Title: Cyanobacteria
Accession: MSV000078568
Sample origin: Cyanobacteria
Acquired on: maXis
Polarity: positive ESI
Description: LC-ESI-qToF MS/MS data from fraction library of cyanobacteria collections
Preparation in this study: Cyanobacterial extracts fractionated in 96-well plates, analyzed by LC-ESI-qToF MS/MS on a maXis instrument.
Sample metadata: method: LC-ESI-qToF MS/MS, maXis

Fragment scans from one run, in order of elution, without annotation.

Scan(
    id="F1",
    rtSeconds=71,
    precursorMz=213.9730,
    msms=[(136.9985, 100), (146.0069, 71), (97.9924, 25), (176.0067, 24), (147.0055, 14), (107.9949, 13), (177.0094, 13), (120.9934, 12), (106.9951, 11), (106.1333, 10), (115.9805, 10), (138.0237, 9), (99.9875, 8), (116.0069, 8), (137.9933, 7), (186.9497, 6), (209.0228, 6), (137.9325, 6), (147.9973, 6), (172.0836, 6), (135.0515, 5)]
)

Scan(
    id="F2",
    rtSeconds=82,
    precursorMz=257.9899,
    msms=[(178.9446, 100), (134.9546, 50), (196.9559, 14), (179.9581, 14), (180.9416, 9), (239.1542, 8), (101.9435, 7), (154.9735, 5), (147.0040, 5), (180.9774, 5), (187.9936, 5), (151.9178, 5), (199.0058, 5), (217.1077, 5), (182.9393, 5), (161.8493, 4), (118.9226, 4), (100.9972, 4), (135.9576, 4), (166.9428, 4), (75.9292, 4), (136.9456, 4)]
)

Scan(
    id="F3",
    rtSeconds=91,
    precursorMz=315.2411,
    msms=[(240.9838, 100), (162.9722, 85), (180.9830, 37), (313.2099, 31), (202.9816, 28), (199.1210, 25), (309.3777, 25), (175.9696, 24), (153.0914, 23), (205.0854, 23), (240.0138, 22), (226.0456, 21), (235.9304, 21), (236.9392, 21), (267.1725, 21), (268.2439, 20), (238.9297, 19), (254.9153, 19), (275.8862, 19), (255.8886, 19), (231.1401, 19), (193.0262, 18)]
)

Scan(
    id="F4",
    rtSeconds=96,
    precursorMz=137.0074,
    msms=[(97.9930, 100), (106.9981, 96), (116.0034, 42), (108.9915, 16), (98.9891, 13), (126.0076, 9), (105.9788, 9), (124.0093, 8), (99.9857, 8), (99.0089, 7), (107.9932, 7), (120.9892, 7), (121.0366, 7), (109.0110, 6), (121.9698, 6), (118.0648, 6), (119.0096, 6), (99.9280, 5), (134.9763, 5), (90.9076, 5), (116.9730, 5)]
)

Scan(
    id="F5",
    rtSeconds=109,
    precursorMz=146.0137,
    msms=[(105.9784, 100), (106.9976, 76), (114.9837, 63), (97.9936, 61), (116.0039, 22), (136.9999, 22), (123.9900, 21), (134.9173, 20), (116.9995, 14), (116.9078, 12), (137.9958, 9), (89.9763, 8), (132.9965, 8), (107.9786, 7), (132.9230, 7), (106.9593, 7), (121.9654, 7), (98.9909, 7), (100.1101, 7), (126.0075, 7), (143.0017, 7), (104.9863, 7)]
)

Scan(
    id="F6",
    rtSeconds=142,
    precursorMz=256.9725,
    msms=[(178.9451, 100), (134.9544, 29), (179.9615, 23), (176.9489, 20), (196.9556, 12), (169.1669, 8), (195.9573, 7), (150.9515, 7), (162.9807, 6), (101.0572, 6), (133.9093, 6), (163.9400, 6), (255.1386, 6), (136.8968, 6), (164.9405, 6), (254.9597, 6), (180.9403, 6), (185.0580, 6), (211.0943, 6), (212.9673, 6), (241.1220, 5), (103.0760, 5)]
)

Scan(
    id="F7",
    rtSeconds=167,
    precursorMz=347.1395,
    msms=[(178.0443, 100), (234.0706, 32), (190.0760, 19), (301.0725, 16), (315.0724, 13), (326.9847, 12), (264.9680, 11), (274.0444, 11), (173.0694, 11), (189.0657, 11), (274.9314, 11), (268.9124, 11), (148.0337, 10), (191.0458, 10), (302.0882, 10), (328.2059, 10), (111.0380, 10), (179.0488, 10), (306.0677, 10), (316.0742, 10), (220.7771, 10), (184.9713, 9)]
)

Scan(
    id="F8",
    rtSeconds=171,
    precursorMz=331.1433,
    msms=[(329.1884, 100), (218.0765, 51), (257.9802, 51), (255.1252, 48), (290.1895, 45), (300.2722, 45), (233.0413, 44), (313.2724, 44), (254.9631, 43), (114.0532, 42), (180.1980, 42), (287.8582, 42), (290.0302, 41), (231.9124, 40), (252.0122, 40), (106.0699, 39), (175.9420, 38), (226.0248, 38), (270.9859, 38), (286.0982, 38), (289.0277, 38), (294.1528, 38)]
)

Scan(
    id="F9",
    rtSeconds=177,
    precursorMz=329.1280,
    msms=[(286.2943, 100), (237.0686, 92), (204.0801, 90), (261.1201, 89), (327.1661, 82), (213.1056, 81), (217.1134, 79), (251.0551, 79), (292.0260, 78), (131.0844, 76), (269.9968, 76), (180.9572, 75), (199.1909, 75), (290.0457, 71), (129.0890, 68), (327.0924, 68), (191.1722, 67), (236.9890, 67), (268.2695, 67), (189.1631, 65), (216.9521, 63), (256.0092, 63)]
)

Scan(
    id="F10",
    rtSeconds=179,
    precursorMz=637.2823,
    msms=[(329.1080, 100), (331.1218, 41), (330.1109, 17), (332.1291, 9), (528.4906, 7), (616.3046, 7), (525.1923, 7), (301.1117, 6), (616.2877, 6), (189.0809, 6), (204.0657, 6), (158.9679, 6), (419.0020, 6), (550.3072, 6), (253.8893, 5), (223.1340, 5), (484.4492, 5), (218.0791, 5), (234.0169, 5), (580.5843, 5), (617.3057, 5), (230.9251, 5)]
)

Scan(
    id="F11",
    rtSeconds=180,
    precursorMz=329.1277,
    msms=[(300.0744, 100), (271.2476, 96), (95.0449, 78), (174.0263, 72), (221.0380, 69), (229.0325, 66), (204.0716, 65), (301.0982, 65), (267.2707, 64), (273.1455, 64), (309.1988, 64), (124.0800, 62), (211.9363, 62), (285.0819, 62), (122.9872, 61), (240.0351, 61), (255.0961, 61), (287.0039, 61), (151.9973, 59), (248.9664, 59), (185.0686, 58), (237.2158, 58)]
)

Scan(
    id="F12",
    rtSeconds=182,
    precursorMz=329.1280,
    msms=[(285.2738, 100), (181.0538, 86), (278.0922, 86), (145.1062, 82), (240.9860, 82), (250.0356, 82), (174.0974, 80), (217.9297, 72), (253.9533, 71), (304.1801, 71), (218.1796, 69), (327.2479, 69), (253.0351, 68), (171.9585, 66), (247.0923, 66), (285.0721, 66), (289.9554, 66), (124.8862, 65), (252.1328, 65), (273.2149, 65), (307.2215, 65), (299.1505, 62)]
)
